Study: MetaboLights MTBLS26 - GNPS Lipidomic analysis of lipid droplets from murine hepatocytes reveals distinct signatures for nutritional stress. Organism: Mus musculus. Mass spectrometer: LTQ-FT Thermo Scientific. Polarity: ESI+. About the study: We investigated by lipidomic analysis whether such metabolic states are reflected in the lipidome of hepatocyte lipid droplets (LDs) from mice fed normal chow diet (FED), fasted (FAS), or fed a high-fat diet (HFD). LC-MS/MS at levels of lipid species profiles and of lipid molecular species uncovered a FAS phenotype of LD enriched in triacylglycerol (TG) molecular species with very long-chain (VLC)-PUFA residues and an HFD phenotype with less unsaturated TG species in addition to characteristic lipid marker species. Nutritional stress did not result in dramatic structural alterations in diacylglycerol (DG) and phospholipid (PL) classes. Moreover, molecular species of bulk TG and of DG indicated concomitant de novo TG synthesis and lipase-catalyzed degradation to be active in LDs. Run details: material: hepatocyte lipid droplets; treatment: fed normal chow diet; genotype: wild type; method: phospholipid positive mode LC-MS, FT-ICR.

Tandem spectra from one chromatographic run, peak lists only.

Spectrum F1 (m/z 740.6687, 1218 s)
strong (>30%): 440.3148 441.3290 465.3978 466.3375 467.3299 578.4832 579.4485
medium (5-30%): 439.3371 577.4493 723.4763
weak (<5%): 722.6079

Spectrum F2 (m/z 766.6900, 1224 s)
strong (>30%): 463.2831 464.3700 465.3615 466.3492 467.3487 468.3803 469.3496 604.4817 605.4485
medium (5-30%): 492.3456 576.4189 577.4398 603.4409 749.5084

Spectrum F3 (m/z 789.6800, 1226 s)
strong (>30%): 467.3914 468.3779 772.3883
medium (5-30%): 183.8877 269.1581 270.2080 287.1651 288.1527 487.2994 488.3276 627.5298 628.4150
weak (<5%): 341.2223 342.2286

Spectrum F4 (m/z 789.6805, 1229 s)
strong (>30%): 287.1745 467.3546 468.3616 628.4547 772.4227
medium (5-30%): 183.9259 184.9917 201.0604 269.1989 270.1987 288.2426 487.3900 488.3042
weak (<5%): 342.2462

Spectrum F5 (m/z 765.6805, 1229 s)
strong (>30%): 463.3396 464.3469 465.2884 466.2964 467.3398 468.4358 604.4496
medium (5-30%): 491.3804 492.3466 576.3730 603.4500 621.3812 748.5387
weak (<5%): 575.4786

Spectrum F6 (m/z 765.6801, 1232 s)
strong (>30%): 464.3155 468.3704 604.4531
medium (5-30%): 463.2943 465.4019 466.3839 467.3115 492.3766 576.6015 603.4562 748.1392 748.6696
weak (<5%): 263.0739 621.3975

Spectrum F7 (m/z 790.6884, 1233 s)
strong (>30%): 467.3316 468.3297 469.3394 489.3357 629.4747 773.4381
medium (5-30%): 287.0921 288.0749 289.1321 463.3677 493.3975 575.4092 601.4535 755.5884

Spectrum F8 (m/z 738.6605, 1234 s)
strong (>30%): 439.3360 465.3360 577.4642
medium (5-30%): 721.3573
weak (<5%): 576.9409

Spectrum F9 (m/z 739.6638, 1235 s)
strong (>30%): 440.3298 465.3237 466.3329 578.4385
medium (5-30%): 439.3456 577.4714 722.4102

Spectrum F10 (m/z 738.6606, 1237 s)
strong (>30%): 439.3496 465.3582 577.4342
medium (5-30%): 721.3805
weak (<5%): 464.8523

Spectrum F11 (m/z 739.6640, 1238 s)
strong (>30%): 440.3206 465.3932 466.3136 578.4457
medium (5-30%): 439.3018 577.4513 722.3844

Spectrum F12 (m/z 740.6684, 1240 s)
strong (>30%): 440.3239 466.3686 467.3455 578.4854 579.4484
medium (5-30%): 439.3363 441.3093 465.3500 577.4084 723.4615

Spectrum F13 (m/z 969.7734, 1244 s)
strong (>30%): 623.3843 624.5222 647.3992 648.3346 952.6174
medium (5-30%): 293.2943 312.2254 337.2622 338.2309 385.3437 649.5131 650.6057 672.3727 934.4858

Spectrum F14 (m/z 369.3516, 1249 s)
strong (>30%): 134.9795 146.9924 149.0031 161.0329 175.0457 189.0639 203.1009 215.1121 233.1067 243.0715 257.1405 259.1091 273.1869 287.1989

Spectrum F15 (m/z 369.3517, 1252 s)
strong (>30%): 134.9861 146.9872 149.0417 161.0279 175.0566 189.0444 203.0550 215.0810 233.1411 243.1395 257.1401 259.1808 273.1861 287.1786

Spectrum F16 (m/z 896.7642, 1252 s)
strong (>30%): 878.6212 879.5742
medium (5-30%): 573.4493 574.4530 575.4360 576.4594 597.4466 598.4467 599.4764 600.4828 601.4377 624.4454 860.5553
weak (<5%): 861.6813

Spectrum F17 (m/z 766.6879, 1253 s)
strong (>30%): 464.3566 465.3203 467.3575 468.3880 469.4561 604.4760 605.4792
medium (5-30%): 463.3270 466.3537 492.3996 493.3597 576.4345 577.4557 749.4515

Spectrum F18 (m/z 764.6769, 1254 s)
strong (>30%): 463.3402 465.4282 467.2789 603.3914
medium (5-30%): 263.1815 491.4395 575.3266
weak (<5%): 231.2681 245.1833 603.9091 747.1075

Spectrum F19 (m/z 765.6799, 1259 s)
strong (>30%): 463.2805 464.3320 467.4107 468.4237 604.4775
medium (5-30%): 465.3865 466.3649 491.3181 492.4501 575.4801 576.4870 603.4620 748.4573
weak (<5%): 263.0278

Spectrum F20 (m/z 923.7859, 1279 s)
strong (>30%): 576.4805 577.4615 601.4453 905.5886 906.5956
medium (5-30%): 575.4247 578.4411 599.4699 600.4833 602.4277 624.4949 625.4803 626.4628 887.6791

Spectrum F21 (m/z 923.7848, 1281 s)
strong (>30%): 576.4548 577.4465 905.6277 906.6351
medium (5-30%): 575.4844 578.4566 599.4108 600.4730 601.4619 602.4440 624.4788 625.4811 626.4943 649.4594

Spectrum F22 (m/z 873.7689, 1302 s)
strong (>30%): 855.5770
medium (5-30%): 573.4667 574.5090 575.4471 576.4547 577.4581 599.4869 600.5203 601.4327 837.5358 856.6285
weak (<5%): 578.3998 598.4679 602.4816

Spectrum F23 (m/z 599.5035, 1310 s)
strong (>30%): 263.1896 313.1708 319.1956 337.2526
medium (5-30%): 149.1000 160.9717 163.0109 175.0082 245.1289 317.2299 339.2229 507.3961 525.3970 543.4229

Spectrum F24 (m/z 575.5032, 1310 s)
strong (>30%): 245.1265 263.1364 313.1893 319.1893 501.4496
medium (5-30%): 135.0600 148.9998 161.0179 163.0004 175.0322 189.0298 237.1053 239.0594 265.1685

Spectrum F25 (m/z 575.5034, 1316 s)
strong (>30%): 263.1627 313.2174 319.2095
medium (5-30%): 149.0290 161.0303 163.0300 175.0582 177.0413 189.0433 237.1326 239.1786 245.1256 265.1813 501.4868

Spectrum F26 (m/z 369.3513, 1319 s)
strong (>30%): 134.9708 147.0193 161.0133 175.0434 189.0723 203.0441 215.0824 229.0919 233.1190 243.1238 257.1376 259.1535 273.1989 287.1678

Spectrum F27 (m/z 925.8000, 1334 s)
strong (>30%): 908.6021
medium (5-30%): 576.4956 577.4462 578.5117 579.4700 602.4332 603.5067 625.4075 626.4644 627.4885 628.4675 652.4876 890.5867 907.5676

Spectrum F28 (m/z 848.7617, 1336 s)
strong (>30%): 549.4706 550.4761 573.4958 574.4479 575.4456 576.4655 830.5915
medium (5-30%): 548.4359 551.4633 577.4338 601.4795 602.4603 812.5436 831.6243

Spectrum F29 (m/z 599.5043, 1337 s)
strong (>30%): 263.1737 313.2195 319.2143 337.1911 339.2396
medium (5-30%): 161.0094 163.0032 175.0578 245.1141 269.1779 317.2112 507.4031 525.3729 543.4243

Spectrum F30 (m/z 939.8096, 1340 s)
strong (>30%): 575.6277 599.4474
medium (5-30%): 313.2727 319.2727 576.5878 579.4039 591.1818 601.4093 603.6796 611.8715 655.0000 671.7169 893.3153
weak (<5%): 577.0909

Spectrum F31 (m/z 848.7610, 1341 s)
strong (>30%): 549.4658 550.4701 573.4733 574.4556 575.4924 576.4532 830.5831
medium (5-30%): 547.4687 548.4232 551.4609 577.4395 602.4292 812.6073 831.6440

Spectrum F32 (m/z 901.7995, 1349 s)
strong (>30%): 597.4039 602.3971 621.4380 645.4382 884.6273
medium (5-30%): 337.4197 575.5404 599.4496 601.3953 603.4042 604.5507 647.5075 866.5777 883.7864

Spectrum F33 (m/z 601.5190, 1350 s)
strong (>30%): 245.1711 263.1196 265.1633 319.1997 339.2563 527.4435
medium (5-30%): 149.0339 162.9788 175.0437 247.1767 320.1967 321.1444 337.1878 545.4789

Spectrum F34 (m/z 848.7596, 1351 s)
strong (>30%): 549.4457 550.4487 573.5206 574.4531 575.4678 576.4782 830.5043 831.4485
medium (5-30%): 547.4794 548.4647 551.4546 577.4482 602.5093 812.5657

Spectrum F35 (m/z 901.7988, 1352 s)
strong (>30%): 884.5727
medium (5-30%): 339.3417 597.4567 600.4616 601.4484 602.4535 603.5234 604.4155 621.4006 645.4466 866.8174
weak (<5%): 580.5955 628.5351 885.1478

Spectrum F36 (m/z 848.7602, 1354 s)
strong (>30%): 549.4965 550.4631 573.4442 574.4420 575.4944 576.4243 830.5542
medium (5-30%): 547.4329 548.4673 551.4642 577.4413 602.4817 812.5493 831.6414

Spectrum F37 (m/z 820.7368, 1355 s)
strong (>30%): 523.4363 547.4212 549.4582 575.4842
medium (5-30%): 521.3612 803.5571
weak (<5%): 577.4918 659.5974

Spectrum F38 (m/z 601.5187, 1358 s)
strong (>30%): 245.1482 263.1743 265.1446 319.2211 339.1708 527.4222
medium (5-30%): 149.0179 163.0321 175.0058 247.1851 320.1854 321.2009 337.1915 545.4355

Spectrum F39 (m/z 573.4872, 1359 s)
strong (>30%): 237.1102 245.1722 263.1478 311.1886 313.2054 317.2591 319.1955 337.1838 499.4909
medium (5-30%): 134.9715 149.0384 163.0031 219.0587 517.4200

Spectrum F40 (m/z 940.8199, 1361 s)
strong (>30%): 576.4764 894.5652
medium (5-30%): 264.2756 541.5942 575.6867 600.2220 601.6806 612.5866 629.4087 632.3621 923.5532
weak (<5%): 660.5455

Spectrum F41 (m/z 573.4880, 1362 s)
strong (>30%): 237.1196 263.1589 311.1871 313.2373 317.2189 319.1868 337.2094
medium (5-30%): 134.9944 149.0036 163.0132 219.1532 245.1112 499.3847 517.4963

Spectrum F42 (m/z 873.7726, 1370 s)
strong (>30%): 575.4420 599.4662 855.5453
medium (5-30%): 573.4674 576.4547 577.4502 600.4675 601.4418 837.6529 856.4811
weak (<5%): 313.1922 574.5115 838.6042

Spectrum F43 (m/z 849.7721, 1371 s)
strong (>30%): 549.4305 575.4686 576.4667 577.4627
medium (5-30%): 550.4604 551.4545 552.4303 574.5111 578.4384 603.5226 831.6059 832.6075
weak (<5%): 573.4385 813.5945

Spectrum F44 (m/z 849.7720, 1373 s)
strong (>30%): 549.4564 550.4023 575.4841 576.4281 578.4217
medium (5-30%): 551.4539 552.4430 577.5018 603.5237 831.5709 832.4962
weak (<5%): 574.4630 604.5075 814.6034

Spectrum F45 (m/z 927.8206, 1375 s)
strong (>30%): 671.4766 910.6915
medium (5-30%): 351.2400 577.7667 579.6399 599.4846 627.5828 628.5377 629.6064 645.1867 652.4799 654.5134 743.5262 892.8216

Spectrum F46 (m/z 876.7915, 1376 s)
strong (>30%): 576.4677 577.4765 578.4840 601.4986 602.4646 858.5907
medium (5-30%): 575.4427 579.4692 603.4555 604.4742 840.6550 859.5009
weak (<5%): 841.7911

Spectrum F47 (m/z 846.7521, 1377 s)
strong (>30%): 549.4047 573.4297 575.3941 829.4562
medium (5-30%): 547.3992 551.3961 577.6085 601.5883 811.5032
weak (<5%): 313.2267 829.9623

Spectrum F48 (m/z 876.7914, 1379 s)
strong (>30%): 575.5019 576.4712 577.4688 578.4772 601.4406 602.4328 858.5809
medium (5-30%): 579.4417 603.4778 604.5169 840.5906 859.5875
weak (<5%): 841.5494

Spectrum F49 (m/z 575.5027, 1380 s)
strong (>30%): 245.1338 263.2011 313.2163 319.1635
medium (5-30%): 134.9831 148.9833 163.0352 175.0723 189.1220 237.1045 239.0353 265.1757 339.2229 501.4661

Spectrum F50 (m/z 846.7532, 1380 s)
strong (>30%): 549.4211 573.4747 575.4556 829.5464
medium (5-30%): 313.2196 547.4015 551.4016 577.4537 601.4769 811.6741
weak (<5%): 339.3107 572.9373

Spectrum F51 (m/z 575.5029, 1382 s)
strong (>30%): 239.0175 245.1645 263.1425 313.1931 319.2368
medium (5-30%): 134.9837 148.9906 161.0060 162.9411 175.0259 237.1254 265.1636 339.2148 501.4285

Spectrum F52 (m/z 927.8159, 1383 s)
strong (>30%): 910.5755
medium (5-30%): 577.6165 578.4766 599.5043 602.4865 604.4835 605.4759 627.4754 628.4496 629.4443 630.4630 653.4584 892.6792 909.7609

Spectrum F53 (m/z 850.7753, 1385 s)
strong (>30%): 550.4353 575.4780 576.4612 577.4537 578.4548
medium (5-30%): 549.4132 551.4746 552.4272 553.4280 579.5479 832.2473 832.7477
weak (<5%): 604.4775 833.5560

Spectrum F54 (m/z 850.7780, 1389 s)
strong (>30%): 550.4606 552.4470 575.5295 576.4555 577.4700 578.4840
medium (5-30%): 549.5080 551.4852 553.4173 579.4551 832.5148
weak (<5%): 604.5170 833.5472

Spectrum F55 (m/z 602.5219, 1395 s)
strong (>30%): 263.1259 265.1839 319.2475 320.2167 339.2343 527.4230
medium (5-30%): 149.0269 162.9966 175.0643 245.1451 247.1535 264.1552 266.1478 528.4414

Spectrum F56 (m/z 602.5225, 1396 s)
strong (>30%): 263.1732 265.2156 319.1752 339.2553
medium (5-30%): 149.0061 163.0243 175.0649 245.1212 247.1878 266.1729 320.2000 321.2473 337.2344 527.3975

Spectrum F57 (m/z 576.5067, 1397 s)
strong (>30%): 263.1381 313.2015 319.2043 320.2050
medium (5-30%): 148.9928 161.0260 163.0042 175.0263 237.0881 239.0818 245.1455 264.1504 265.1864 501.4691

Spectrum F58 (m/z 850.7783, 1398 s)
strong (>30%): 550.4662 575.5162 576.4692 577.4570 578.4657
medium (5-30%): 549.4589 551.4771 552.4364 553.4717 579.4561 832.5471
weak (<5%): 313.2471 604.4954 833.5750

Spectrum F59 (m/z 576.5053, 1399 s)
strong (>30%): 263.1696 313.2154 319.2122
medium (5-30%): 149.0025 161.0009 163.0081 175.0433 237.1415 239.0575 245.1294 264.1423 265.1356 320.2310 501.4833

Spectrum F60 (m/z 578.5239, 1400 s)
strong (>30%): 265.1532 266.1546
medium (5-30%): 134.9818 148.9942 151.0042 165.0537 239.0165 247.1754 248.1374 313.1626 314.2265 321.2264 503.3804 504.4035
